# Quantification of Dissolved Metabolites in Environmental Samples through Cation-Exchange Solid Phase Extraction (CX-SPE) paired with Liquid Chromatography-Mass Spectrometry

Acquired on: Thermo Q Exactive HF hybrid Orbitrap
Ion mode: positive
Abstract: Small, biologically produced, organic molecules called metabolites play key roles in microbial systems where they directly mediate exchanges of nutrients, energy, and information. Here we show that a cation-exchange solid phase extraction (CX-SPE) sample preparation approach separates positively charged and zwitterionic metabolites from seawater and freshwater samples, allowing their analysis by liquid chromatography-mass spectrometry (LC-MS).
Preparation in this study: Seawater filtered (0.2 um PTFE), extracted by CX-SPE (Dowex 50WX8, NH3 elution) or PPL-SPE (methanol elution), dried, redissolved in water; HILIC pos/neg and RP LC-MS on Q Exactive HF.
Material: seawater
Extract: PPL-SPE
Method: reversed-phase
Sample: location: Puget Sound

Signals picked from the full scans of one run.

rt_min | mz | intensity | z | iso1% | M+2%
1.83 | 300.046 | 9.8e4 | - | - | -
1.83 | 294.170 | 6.4e4 | - | - | -
1.83 | 170.118 | 7.3e4 | - | - | -
1.84 | 234.170 | 1.1e5 | - | - | -
1.84 | 133.076 | 9.8e4 | - | - | -
1.84 | 182.154 | 6.7e4 | - | - | -
1.85 | 211.094 | 1.6e5 | - | - | -
1.85 | 243.120 | 7.1e4 | - | - | -
1.86 | 322.223 | 9.5e4 | - | - | -
1.86 | 213.076 | 7.2e4 | - | - | -
1.87 | 171.065 | 2.6e5 | - | - | -
1.87 | 165.091 | 1.6e5 | - | - | -
1.88 | 205.107 | 6.9e4 | - | - | -
1.88 | 126.055 | 1.7e5 | - | - | -
1.89 | 181.086 | 9.8e4 | - | - | -
1.89 | 203.092 | 1.1e5 | - | - | -
1.89 | 220.118 | 1.0e5 | - | - | -
1.89 | 225.073 | 9.7e4 | - | - | -
1.90 | 199.097 | 1.9e5 | - | - | -
1.90 | 248.150 | 1.8e5 | - | - | -
1.90 | 138.055 | 1.3e5 | - | - | -
1.90 | 181.097 | 1.0e5 | - | - | -
1.90 | 190.144 | 8.6e4 | - | - | -
1.90 | 140.071 | 7.8e4 | - | - | -
1.90 | 240.032 | 7.4e4 | - | - | -
1.90 | 208.133 | 6.6e4 | - | - | -
1.90 | 248.186 | 6.6e4 | - | - | -
1.90 | 386.145 | 1.0e5 | - | - | -
1.90 | 224.078 | 9.9e4 | - | - | -
1.91 | 145.086 | 3.2e5 | - | - | -
1.91 | 116.107 | 2.7e5 | - | - | -
1.91 | 224.060 | 2.0e5 | - | - | -
1.91 | 121.539 | 1.2e5 | - | - | -
1.91 | 284.113 | 9.6e4 | - | - | -
1.91 | 267.171 | 8.4e4 | - | - | -
1.91 | 130.544 | 6.4e4 | - | - | -
1.91 | 133.047 | 2.4e5 | - | - | -
1.91 | 113.097 | 1.5e5 | - | - | -
1.91 | 201.044 | 8.4e4 | - | - | -
1.91 | 127.539 | 8.4e4 | - | - | -
1.91 | 215.050 | 8.0e4 | - | - | -
1.91 | 153.560 | 7.4e4 | - | - | -
1.91 | 244.118 | 7.4e4 | - | - | -
1.91 | 335.124 | 6.9e4 | - | - | -
1.92 | 211.108 | 8.8e4 | - | - | -
1.92 | 272.149 | 7.8e4 | - | - | -
1.92 | 222.539 | 7.4e4 | - | - | -
1.92 | 121.065 | 4.5e5 | - | - | -
1.92 | 91.055 | 4.1e5 | - | - | -
1.92 | 254.160 | 3.8e5 | - | - | -
1.92 | 341.124 | 8.7e4 | - | - | -
1.92 | 320.207 | 6.4e4 | - | - | -
1.93 | 237.134 | 3.9e5 | 1 | 13 | -
1.93 | 282.191 | 2.7e5 | - | - | -
1.93 | 381.119 | 7.4e4 | - | - | -
1.93 | 193.072 | 6.7e4 | - | - | -
1.93 | 353.124 | 8.0e4 | - | - | -
1.93 | 342.155 | 7.6e4 | - | - | -
1.94 | 211.094 | 1.5e5 | - | - | -
1.94 | 142.052 | 8.4e4 | - | - | -
1.95 | 270.191 | 3.2e5 | - | - | -
1.95 | 253.165 | 2.3e5 | - | - | -
1.95 | 298.223 | 2.2e5 | - | - | -
1.95 | 223.094 | 9.6e4 | - | - | -
1.95 | 189.112 | 7.0e4 | - | - | -
1.95 | 275.147 | 3.0e5 | - | - | -
1.95 | 292.139 | 6.7e4 | - | - | -
1.96 | 320.171 | 1.3e5 | - | - | -
1.96 | 155.993 | 6.5e4 | - | - | -
1.96 | 210.099 | 9.1e4 | - | - | -
1.96 | 221.129 | 7.2e4 | - | - | -
1.96 | 180.102 | 6.6e4 | - | - | -
1.97 | 181.086 | 1.1e5 | - | - | -
1.97 | 316.223 | 1.1e5 | - | - | -
1.97 | 115.076 | 2.9e5 | - | - | -
1.98 | 284.171 | 8.2e4 | - | - | -
1.99 | 144.081 | 3.6e5 | 1 | 15 | -
1.99 | 227.176 | 4.3e5 | - | - | -
1.99 | 210.149 | 7.5e4 | - | - | -
2.00 | 147.044 | 2.0e5 | - | - | -
2.00 | 252.055 | 1.6e5 | - | - | -
2.00 | 263.139 | 9.4e4 | - | - | -
2.00 | 193.013 | 8.6e4 | - | - | -
2.00 | 186.113 | 8.3e4 | - | - | -
2.00 | 181.072 | 6.7e4 | - | - | -
2.00 | 235.108 | 6.5e4 | - | - | -
2.00 | 135.536 | 1.1e5 | - | - | -
2.00 | 119.050 | 1.0e5 | - | - | -
2.00 | 144.542 | 7.0e4 | - | - | -
2.01 | 181.086 | 1.2e5 | - | - | -
2.01 | 228.160 | 6.5e4 | - | - | -
2.01 | 232.118 | 1.6e5 | - | - | -
2.01 | 246.134 | 9.3e4 | - | - | -
2.01 | 133.065 | 7.2e4 | - | - | -
2.01 | 159.102 | 6.9e4 | - | - | -
2.02 | 95.086 | 4.5e5 | - | - | -
2.02 | 260.150 | 3.0e5 | 1 | 14 | -
2.03 | 202.108 | 4.4e5 | - | - | -
2.03 | 230.139 | 2.9e5 | - | - | -
2.03 | 158.118 | 1.6e5 | - | - | -
2.03 | 207.063 | 6.4e4 | - | - | -
2.04 | 144.021 | 9.5e4 | - | - | -
2.04 | 165.568 | 8.5e4 | - | - | -
2.04 | 145.055 | 7.3e4 | - | - | -
2.04 | 191.084 | 2.7e5 | - | - | -
2.04 | 170.106 | 1.8e5 | - | - | -
2.04 | 227.092 | 1.5e5 | - | - | -
2.04 | 167.034 | 1.5e5 | - | - | -
2.04 | 152.095 | 1.4e5 | - | - | -
2.04 | 190.078 | 1.2e5 | - | - | -
2.04 | 155.529 | 7.5e4 | - | - | -
2.04 | 153.026 | 6.9e4 | - | - | -
2.05 | 127.039 | 1.7e5 | - | - | -
2.05 | 166.086 | 1.1e5 | - | - | -
2.05 | 154.060 | 1.1e5 | - | - | -
2.05 | 311.113 | 8.6e4 | - | - | -
2.05 | 247.108 | 7.0e4 | - | - | -
2.06 | 220.155 | 7.2e4 | - | - | -
2.06 | 187.097 | 2.6e5 | - | - | -
2.06 | 110.522 | 1.0e5 | - | - | -
2.06 | 142.544 | 6.7e4 | - | - | -
2.07 | 167.070 | 2.4e5 | - | - | -
2.07 | 248.186 | 7.3e4 | - | - | -
2.07 | 302.208 | 8.8e4 | - | - | -
2.07 | 195.102 | 7.2e4 | - | - | -
2.08 | 234.134 | 3.6e5 | - | - | -
2.08 | 174.185 | 1.2e5 | - | - | -
2.09 | 152.071 | 3.1e5 | - | - | -
2.10 | 143.070 | 4.2e5 | - | - | -
2.10 | 125.060 | 2.5e5 | - | - | -
2.10 | 239.089 | 1.6e5 | - | - | -
2.10 | 256.027 | 1.1e5 | - | - | -
2.10 | 129.536 | 1.1e5 | - | - | -
2.10 | 110.522 | 1.0e5 | - | - | -
2.10 | 150.050 | 7.0e4 | - | - | -
2.10 | 240.055 | 3.0e5 | - | - | -
2.10 | 183.063 | 2.6e5 | - | - | -
2.10 | 216.096 | 2.6e5 | - | - | -
2.10 | 141.044 | 2.4e5 | - | - | -
2.10 | 161.081 | 1.3e5 | - | - | -
2.10 | 306.155 | 1.1e5 | - | - | -
2.10 | 260.186 | 9.8e4 | - | - | -
2.10 | 138.542 | 9.2e4 | - | - | -
2.10 | 217.039 | 7.9e4 | - | - | -
2.11 | 208.133 | 1.1e5 | - | - | -
2.11 | 201.112 | 1.1e5 | - | - | -
2.11 | 213.076 | 9.3e4 | - | - | -
2.11 | 183.078 | 7.8e4 | - | - | -
2.11 | 320.207 | 7.4e4 | - | - | -
2.11 | 185.081 | 2.9e5 | - | - | -
2.11 | 225.073 | 2.3e5 | - | - | -
2.11 | 203.092 | 9.3e4 | - | - | -
2.11 | 411.129 | 6.7e4 | - | - | -
2.12 | 365.158 | 1.7e5 | - | - | -
2.12 | 249.124 | 1.3e5 | - | - | -
2.12 | 210.113 | 7.9e4 | - | - | -
2.13 | 136.076 | 1.3e5 | - | - | -
2.13 | 245.186 | 1.0e5 | - | - | -
2.13 | 223.133 | 9.6e4 | - | - | -
2.13 | 241.144 | 9.3e4 | - | - | -
2.13 | 228.160 | 8.2e4 | - | - | -
2.13 | 154.086 | 7.3e4 | - | - | -
2.13 | 99.014 | 6.9e4 | - | - | -
2.13 | 150.128 | 1.9e5 | - | - | -
2.13 | 197.081 | 1.8e5 | - | - | -
2.13 | 248.150 | 1.8e5 | - | - | -
2.13 | 232.118 | 1.4e5 | - | - | -
2.13 | 404.249 | 7.9e4 | - | - | -
2.14 | 199.097 | 2.2e5 | - | - | -
2.14 | 237.074 | 1.1e5 | - | - | -
2.14 | 179.070 | 6.9e4 | - | - | -
2.14 | 221.078 | 6.4e4 | - | - | -
2.14 | 220.118 | 2.3e5 | - | - | -
2.14 | 244.155 | 1.4e5 | - | - | -
2.15 | 148.977 | 1.3e5 | - | - | -
2.15 | 216.123 | 1.3e5 | - | - | -
2.15 | 241.107 | 9.0e4 | - | - | -
2.15 | 262.129 | 8.3e4 | - | - | -
2.15 | 236.113 | 8.2e4 | - | - | -
2.16 | 200.107 | 1.1e5 | - | - | -
2.16 | 159.065 | 9.0e4 | - | - | -
2.16 | 402.176 | 7.1e4 | - | - | -
2.17 | 341.181 | 3.9e5 | 1 | 19 | -
2.17 | 203.139 | 1.0e5 | - | - | -
2.17 | 344.171 | 7.5e4 | - | - | -
2.17 | 302.197 | 6.7e4 | - | - | -
2.18 | 386.239 | 3.8e5 | 1 | 17 | -
2.18 | 273.131 | 1.2e5 | - | - | -
2.18 | 268.176 | 1.1e5 | - | - | -
2.18 | 363.163 | 4.4e5 | 1 | 15 | -
2.18 | 154.051 | 6.8e4 | - | - | -
2.19 | 274.129 | 7.8e4 | - | - | -
2.19 | 211.097 | 8.3e4 | - | - | -
2.20 | 120.045 | 1.5e5 | - | - | -
2.20 | 138.055 | 9.2e4 | - | - | -
2.20 | 123.117 | 9.8e4 | - | - | -
2.21 | 265.155 | 1.2e5 | - | - | -
2.21 | 316.223 | 7.3e4 | - | - | -
2.21 | 245.096 | 6.8e4 | - | - | -
2.21 | 97.515 | 6.5e4 | - | - | -
2.22 | 182.081 | 6.8e4 | - | - | -
2.23 | 249.158 | 1.9e5 | - | - | -
2.23 | 272.234 | 1.4e5 | - | - | -
2.23 | 371.134 | 6.7e4 | - | - | -
2.24 | 235.108 | 7.0e4 | - | - | -
2.25 | 225.087 | 1.5e5 | - | - | -
2.26 | 248.113 | 8.9e4 | - | - | -
2.26 | 231.086 | 6.6e4 | - | - | -
2.26 | 372.187 | 3.0e5 | 1 | 15 | -
2.26 | 274.165 | 2.2e5 | - | - | -
2.26 | 246.134 | 1.1e5 | - | - | -
2.27 | 128.951 | 1.5e5 | - | - | -
2.27 | 400.218 | 7.1e4 | - | - | -
2.27 | 276.181 | 1.1e5 | - | - | -
2.27 | 211.097 | 9.9e4 | - | - | -
2.29 | 174.113 | 1.3e5 | - | - | -
2.29 | 195.102 | 7.8e4 | - | - | -
2.29 | 209.081 | 6.8e4 | - | - | -
2.29 | 156.102 | 9.9e4 | - | - | -
2.29 | 110.522 | 9.6e4 | - | - | -
2.29 | 156.049 | 6.9e4 | - | - | -
2.29 | 219.171 | 6.5e4 | - | - | -
2.30 | 155.070 | 2.8e5 | - | - | -
2.30 | 242.139 | 1.4e5 | - | - | -
2.30 | 185.081 | 2.0e5 | - | - | -
2.30 | 230.139 | 1.2e5 | - | - | -
2.30 | 252.055 | 7.6e4 | - | - | -
2.31 | 152.071 | 1.3e5 | - | - | -
2.33 | 217.107 | 8.8e4 | - | - | -
2.34 | 99.513 | 1.2e5 | - | - | -
2.34 | 223.097 | 8.5e4 | - | - | -
2.34 | 110.522 | 8.2e4 | - | - | -
2.34 | 290.196 | 8.2e4 | - | - | -
2.34 | 133.029 | 7.0e4 | - | - | -
2.35 | 218.139 | 1.2e5 | - | - | -
2.35 | 269.102 | 9.4e4 | - | - | -
2.35 | 346.186 | 6.6e4 | - | - | -
2.35 | 334.186 | 1.3e5 | - | - | -
2.36 | 151.092 | 2.7e5 | 1 | 20 | -
2.36 | 197.097 | 2.3e5 | - | - | -
2.36 | 179.087 | 8.0e4 | - | - | -
2.37 | 302.160 | 1.1e5 | - | - | -
2.38 | 176.972 | 1.7e5 | - | - | -
2.38 | 218.175 | 1.0e5 | - | - | -
2.38 | 241.068 | 8.0e4 | - | - | -
2.38 | 173.117 | 7.0e4 | - | - | -
2.38 | 283.118 | 6.5e4 | - | - | -
2.38 | 249.124 | 1.2e5 | - | - | -
2.39 | 159.065 | 1.4e5 | - | - | -
2.39 | 229.107 | 7.5e4 | - | - | -
2.40 | 295.166 | 1.3e5 | - | - | -
2.40 | 236.113 | 1.1e5 | - | - | -
2.40 | 179.034 | 1.0e5 | - | - | -
2.40 | 110.522 | 1.0e5 | - | - | -
2.41 | 124.076 | 9.2e4 | - | - | -
2.42 | 400.161 | 8.9e4 | - | - | -
2.43 | 265.155 | 3.5e5 | 1 | 13 | -
2.46 | 236.165 | 1.1e5 | - | - | -
2.47 | 173.081 | 2.0e5 | - | - | -
2.47 | 182.050 | 1.5e5 | - | - | -
2.47 | 252.144 | 1.4e5 | - | - | -
2.47 | 316.053 | 8.0e4 | - | - | -
2.48 | 257.100 | 4.4e5 | - | - | -
2.48 | 235.118 | 1.7e5 | - | - | -
2.48 | 334.186 | 1.0e5 | - | - | -
2.49 | 173.081 | 1.9e5 | - | - | -
2.49 | 167.082 | 9.0e4 | - | - | -
2.49 | 306.155 | 6.8e4 | - | - | -
2.49 | 296.171 | 2.3e5 | - | - | -
2.49 | 195.102 | 8.9e4 | - | - | -
2.49 | 301.126 | 8.2e4 | - | - | -
2.50 | 188.128 | 1.7e5 | - | - | -
2.50 | 216.160 | 1.7e5 | - | - | -
2.51 | 223.097 | 8.1e4 | - | - | -
2.51 | 102.971 | 3.8e5 | - | - | -
2.51 | 193.084 | 1.2e5 | - | - | -
2.51 | 282.191 | 1.1e5 | - | - | -
2.52 | 225.112 | 7.2e4 | - | - | -
2.52 | 110.105 | 6.7e4 | - | - | -
2.52 | 272.150 | 8.3e4 | - | - | -
2.52 | 146.097 | 7.9e4 | - | - | -
2.53 | 304.176 | 3.3e5 | - | - | -
2.53 | 164.107 | 2.6e5 | - | - | -
2.53 | 249.124 | 1.9e5 | - | - | -
2.53 | 192.077 | 7.5e4 | - | - | -
2.53 | 332.207 | 4.3e5 | 1 | 18 | -
2.54 | 145.000 | 7.0e4 | - | - | -
2.55 | 125.060 | 2.9e5 | - | - | -
2.56 | 152.107 | 1.8e5 | - | - | -
2.57 | 295.166 | 1.3e5 | - | - | -
2.57 | 227.092 | 6.6e4 | - | - | -
2.57 | 110.060 | 1.2e5 | - | - | -
2.57 | 133.968 | 6.9e4 | - | - | -
2.58 | 136.076 | 1.1e5 | - | - | -
2.58 | 99.014 | 6.8e4 | - | - | -
2.58 | 319.173 | 1.9e5 | - | - | -
2.59 | 314.218 | 2.5e5 | - | - | -
2.59 | 303.142 | 1.4e5 | - | - | -
2.59 | 342.249 | 7.5e4 | - | - | -
2.60 | 181.086 | 2.2e5 | - | - | -
2.60 | 298.186 | 1.6e5 | - | - | -
2.60 | 200.973 | 8.9e4 | - | - | -
2.60 | 297.191 | 7.7e4 | - | - | -
2.60 | 99.014 | 6.4e4 | - | - | -
2.60 | 229.073 | 8.7e4 | - | - | -
2.60 | 187.133 | 8.3e4 | - | - | -
2.61 | 244.155 | 1.8e5 | - | - | -
2.62 | 216.123 | 1.9e5 | - | - | -
2.62 | 151.112 | 1.2e5 | - | - | -
2.64 | 306.191 | 1.0e5 | - | - | -
2.64 | 126.092 | 9.2e4 | - | - | -
2.64 | 278.160 | 6.4e4 | - | - | -
2.64 | 204.123 | 4.7e5 | 1 | 10 | -
2.64 | 209.079 | 2.8e5 | - | - | -
2.65 | 123.081 | 3.7e5 | - | - | -
2.65 | 187.097 | 3.5e5 | 1 | 13 | -
2.65 | 195.102 | 1.0e5 | - | - | -
2.65 | 169.086 | 4.2e5 | - | - | -
2.66 | 110.522 | 1.0e5 | - | - | -
2.67 | 276.181 | 1.3e5 | - | - | -
2.67 | 123.117 | 1.2e5 | - | - | -
2.67 | 165.091 | 9.5e4 | - | - | -
2.67 | 292.139 | 2.0e5 | - | - | -
2.68 | 320.171 | 2.5e5 | 1 | 17 | -
2.68 | 99.014 | 7.0e4 | - | - | -
2.69 | 302.197 | 9.4e4 | - | - | -
2.69 | 248.150 | 7.0e4 | - | - | -
2.70 | 127.112 | 7.8e4 | - | - | -
2.71 | 171.065 | 8.9e4 | - | - | -
2.71 | 184.097 | 7.0e4 | - | - | -
2.72 | 304.176 | 2.4e5 | - | - | -
2.73 | 332.207 | 4.3e5 | 1 | 19 | -
2.73 | 249.124 | 2.5e5 | - | - | -
2.73 | 110.522 | 9.2e4 | - | - | -
2.73 | 287.149 | 8.7e4 | - | - | -
2.73 | 309.131 | 7.5e4 | - | - | -
2.74 | 109.065 | 2.3e5 | - | - | -
2.75 | 181.084 | 1.2e5 | - | - | -
2.75 | 129.091 | 1.1e5 | - | - | -
2.76 | 113.097 | 9.9e4 | - | - | -
2.76 | 110.522 | 7.8e4 | - | - | -
2.78 | 254.139 | 8.0e4 | - | - | -
2.79 | 143.107 | 1.5e5 | - | - | -
2.79 | 272.186 | 1.0e5 | - | - | -
2.79 | 232.120 | 8.0e4 | - | - | -
2.79 | 150.128 | 1.6e5 | - | - | -
2.79 | 162.008 | 1.2e5 | - | - | -
2.79 | 295.165 | 8.9e4 | - | - | -
2.80 | 222.149 | 3.0e5 | 1 | 15 | -
2.80 | 214.144 | 1.0e5 | - | - | -
2.80 | 156.081 | 8.5e4 | - | - | -
2.80 | 191.068 | 7.6e4 | - | - | -
2.80 | 158.097 | 3.1e5 | - | - | -
2.80 | 255.011 | 2.0e5 | - | - | -
2.80 | 279.134 | 1.6e5 | - | - | -
2.80 | 186.113 | 1.3e5 | - | - | -
2.80 | 110.522 | 9.4e4 | - | - | -
2.80 | 133.065 | 9.0e4 | - | - | -
2.80 | 211.097 | 8.7e4 | - | - | -
2.81 | 409.184 | 1.2e5 | - | - | -
2.81 | 273.127 | 1.2e5 | - | - | -
2.81 | 162.055 | 7.4e4 | - | - | -
2.81 | 230.139 | 7.2e4 | - | - | -
2.81 | 185.117 | 1.5e5 | - | - | -
2.83 | 268.155 | 8.1e4 | - | - | -
2.84 | 110.522 | 8.0e4 | - | - | -
2.85 | 173.081 | 1.8e5 | - | - | -
2.85 | 119.086 | 1.8e5 | - | - | -
2.85 | 173.117 | 2.8e5 | - | - | -
2.85 | 137.096 | 2.7e5 | - | - | -
2.85 | 276.144 | 2.4e5 | - | - | -
2.85 | 155.107 | 2.4e5 | - | - | -
2.85 | 218.175 | 2.2e5 | - | - | -
2.85 | 248.113 | 1.6e5 | - | - | -
2.85 | 195.099 | 1.4e5 | - | - | -
2.85 | 180.102 | 8.1e4 | - | - | -
2.86 | 190.144 | 2.4e5 | - | - | -
2.86 | 213.112 | 1.7e5 | - | - | -
2.87 | 169.122 | 1.7e5 | - | - | -
2.87 | 147.044 | 6.8e4 | - | - | -
2.87 | 258.170 | 1.5e5 | - | - | -
2.87 | 302.197 | 1.2e5 | - | - | -
2.88 | 243.123 | 1.3e5 | - | - | -
2.88 | 156.049 | 6.8e4 | - | - | -
2.88 | 113.060 | 3.8e5 | - | - | -
2.88 | 101.060 | 1.3e5 | - | - | -
2.88 | 185.117 | 1.2e5 | - | - | -
2.88 | 110.522 | 9.5e4 | - | - | -
2.88 | 155.994 | 6.4e4 | - | - | -
2.89 | 125.096 | 3.3e5 | 1 | 11 | -
2.90 | 430.265 | 1.8e5 | - | - | -
2.90 | 385.207 | 1.6e5 | - | - | -
2.90 | 221.060 | 9.8e4 | - | - | -
2.90 | 255.054 | 7.3e4 | - | - | -
2.90 | 407.189 | 1.7e5 | - | - | -
2.90 | 148.039 | 1.1e5 | - | - | -
2.90 | 198.044 | 6.9e4 | - | - | -
2.91 | 288.181 | 1.6e5 | - | - | -
2.91 | 273.133 | 8.5e4 | - | - | -
2.91 | 155.060 | 7.6e4 | - | - | -
